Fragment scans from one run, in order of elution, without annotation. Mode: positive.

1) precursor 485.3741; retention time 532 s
127.040(7); 153.092(10); 176.991(9); 296.178(7); 321.278(100); 322.277(27); 355.201(7); 390.226(7); 445.270(14); 483.341(9)

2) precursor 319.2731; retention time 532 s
91.054(10); 93.070(12); 95.049(37); 95.085(6); 105.070(13); 107.084(6); 109.069(6); 113.060(100); 119.085(7); 121.099(8); 131.083(6); 137.094(4); 145.100(7); 147.120(5); 153.090(7); 161.131(5); 165.092(27); 173.134(7)

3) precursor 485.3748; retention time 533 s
97.103(4); 165.084(3); 176.991(4); 187.074(4); 209.085(3); 223.098(3); 321.277(100); 322.278(22); 323.280(3); 359.257(5); 391.194(3); 445.269(5); 483.344(3)

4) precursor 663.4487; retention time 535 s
227.135(17); 331.228(26); 333.207(20); 335.245(21); 349.234(23); 359.142(23); 487.358(18); 605.439(100); 606.430(49); 622.036(85)

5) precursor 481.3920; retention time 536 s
143.067(3); 144.081(100); 145.086(10); 156.082(7); 157.084(4); 165.092(14); 174.094(11); 185.093(3); 186.096(3); 203.119(15); 204.119(3); 205.122(3); 321.282(4); 350.319(3); 444.193(5); 445.195(3); 447.203(4); 479.309(5)

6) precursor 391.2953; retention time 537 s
109.064(6); 121.064(3); 137.060(100); 138.064(11); 149.091(3); 151.077(3); 163.076(12); 164.083(3); 165.091(19); 166.097(3); 177.091(55); 178.095(6); 191.108(22); 192.109(3); 203.109(3); 205.125(3); 373.272(2)

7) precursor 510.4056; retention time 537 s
86.097(6); 98.984(13); 104.107(90); 105.114(6); 125.000(14); 155.010(9); 169.012(3); 175.149(3); 181.023(4); 184.074(100); 185.074(6); 222.893(3); 256.260(3); 283.264(3); 329.205(3); 344.153(4); 447.234(3); 494.334(3)

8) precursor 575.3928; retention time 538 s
102.048(15); 165.094(18); 227.142(20); 251.085(19); 490.233(19); 517.375(100); 518.376(36); 573.380(16)

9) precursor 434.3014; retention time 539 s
81.068(5); 95.086(5); 111.116(6); 121.100(5); 123.117(9); 136.039(100); 137.046(8); 141.127(20); 145.062(5); 154.051(43); 166.051(6); 183.141(5); 189.166(6); 245.229(5); 253.254(10); 276.169(4); 416.281(20); 434.307(5)

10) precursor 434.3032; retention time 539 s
95.086(5); 107.084(6); 109.101(10); 123.117(12); 133.102(6); 136.039(100); 137.045(9); 141.128(20); 147.120(5); 154.051(26); 161.132(4); 169.161(5); 235.243(7); 245.224(8); 253.257(5); 276.161(8); 281.244(5); 416.280(9)

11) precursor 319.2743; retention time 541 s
91.053(24); 93.071(23); 95.049(43); 95.083(27); 105.070(39); 107.085(25); 113.060(100); 117.069(25); 119.086(46); 121.101(44); 129.071(24); 131.086(36); 133.100(48); 145.102(63); 147.119(29); 159.117(40); 173.135(28); 245.230(21)

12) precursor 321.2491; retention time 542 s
91.052(72); 93.065(37); 95.052(46); 105.070(57); 113.057(100); 117.069(54); 119.086(44); 121.101(62); 131.089(77); 133.100(84); 135.119(73); 143.085(69); 145.098(89); 147.119(75); 159.120(41); 171.119(35); 173.131(50); 175.145(40)

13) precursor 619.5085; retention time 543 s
321.242(100); 322.245(20); 323.248(2); 540.010(4)

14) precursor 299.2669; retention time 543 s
79.054(18); 81.068(27); 91.054(27); 95.085(100); 97.101(15); 105.070(27); 107.086(49); 109.101(84); 119.086(30); 121.101(17); 123.118(46); 133.100(38); 135.116(14); 141.127(51); 147.118(31); 183.173(18); 235.245(15); 245.228(15)

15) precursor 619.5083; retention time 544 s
321.242(100); 322.245(19); 323.249(2); 540.010(2)

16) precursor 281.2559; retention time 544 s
79.052(12); 81.071(49); 91.054(60); 93.072(16); 95.086(100); 97.066(11); 105.071(55); 107.086(72); 109.101(100); 110.106(12); 111.082(10); 119.085(41); 121.101(30); 123.116(42); 133.101(26); 147.117(26); 161.132(12); 183.176(10)

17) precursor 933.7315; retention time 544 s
337.206(4); 355.218(25); 356.222(5); 373.229(15); 374.232(3); 635.459(100); 636.463(37); 637.467(8)

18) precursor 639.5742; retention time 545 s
95.085(10); 109.101(11); 121.101(11); 123.116(11); 135.117(10); 141.127(37); 161.133(8); 175.149(8); 245.228(22); 253.254(32); 263.239(21); 281.249(27); 287.274(10); 299.260(100); 300.263(21); 323.296(17); 343.224(18); 355.218(8)

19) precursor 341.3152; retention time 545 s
79.051(15); 81.069(13); 91.054(45); 93.069(38); 95.084(74); 105.069(50); 107.085(62); 109.101(49); 119.084(39); 121.101(100); 123.116(16); 133.102(49); 135.116(60); 147.117(43); 149.134(24); 161.132(36); 175.148(17); 337.210(44)

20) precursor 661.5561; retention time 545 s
321.242(100); 322.245(19); 363.289(15); 364.291(3)

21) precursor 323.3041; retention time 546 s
79.054(14); 81.069(30); 91.052(67); 93.068(65); 95.085(100); 97.102(17); 105.070(65); 107.085(78); 109.101(74); 119.085(59); 121.101(89); 123.117(33); 133.100(40); 135.117(72); 147.116(39); 149.133(29); 161.136(21); 175.146(17)

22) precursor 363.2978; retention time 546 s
95.083(29); 98.975(29); 107.086(23); 116.983(37); 120.976(23); 132.087(26); 151.115(37); 153.005(21); 172.122(21); 178.131(42); 181.131(22); 190.133(53); 216.098(28); 294.319(100); 321.213(64); 322.214(68); 325.202(67); 339.220(22)

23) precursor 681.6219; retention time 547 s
95.085(32); 107.086(24); 109.101(37); 121.101(47); 123.116(24); 133.101(22); 135.117(49); 147.118(25); 149.133(29); 161.133(32); 175.149(25); 189.164(14); 191.182(21); 205.196(24); 287.274(69); 305.284(42); 323.296(100); 324.299(23)

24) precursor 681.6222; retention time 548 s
95.084(30); 107.086(21); 109.101(45); 121.101(63); 123.117(22); 133.100(25); 135.117(64); 147.117(24); 149.132(34); 161.133(30); 175.151(31); 191.181(29); 205.196(31); 287.274(56); 305.285(41); 323.296(100); 324.298(19); 622.029(25)

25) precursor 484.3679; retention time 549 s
151.151(3); 165.090(7); 166.093(5); 186.063(8); 188.118(2); 189.126(3); 209.080(2); 255.065(2); 264.159(2); 282.229(2); 285.084(2); 321.197(3); 321.278(100); 322.284(31); 481.369(3)

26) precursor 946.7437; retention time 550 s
321.278(3); 483.347(5); 484.354(100); 485.361(75); 486.364(16)

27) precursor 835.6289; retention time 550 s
321.274(3); 373.238(46); 374.244(6); 484.354(33); 485.361(100); 486.363(27); 487.368(4)

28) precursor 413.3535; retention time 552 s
109.099(5); 149.098(6); 151.075(34); 159.081(5); 177.092(100); 178.094(9); 189.090(15); 190.099(7); 191.107(34); 192.115(5); 203.108(13); 213.077(5); 217.129(5); 231.107(7); 261.184(5); 337.207(7); 355.218(9); 373.224(5)

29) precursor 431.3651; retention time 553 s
97.029(4); 123.082(17); 147.084(6); 151.075(100); 152.080(14); 165.095(6); 173.102(8); 177.091(31); 189.089(11); 191.105(23); 192.112(4); 203.103(13); 215.180(5); 217.121(9); 243.061(5); 271.206(4); 345.982(4); 355.222(5)

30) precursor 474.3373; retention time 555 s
132.045(3); 134.061(8); 153.041(6); 160.040(10); 165.088(2); 178.050(59); 179.050(5); 196.061(100); 197.063(11)

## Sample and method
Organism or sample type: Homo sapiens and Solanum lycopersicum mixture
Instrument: maXis
Study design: Benchmark dataset of defined mixtures of four extracts (NIST human serum, two human fecal samples, tomato seedling) at different ratios, run in triplicate. Three chromatographic conditions were run on a qTOF to test ordination methods.
This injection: serum percent: 25; extract: 70/30 methanol/water, SPE Oasis HLB; material: mixture of human serum (NIST SRM 1950), human fecal extracts and tomato seedling extract
Study: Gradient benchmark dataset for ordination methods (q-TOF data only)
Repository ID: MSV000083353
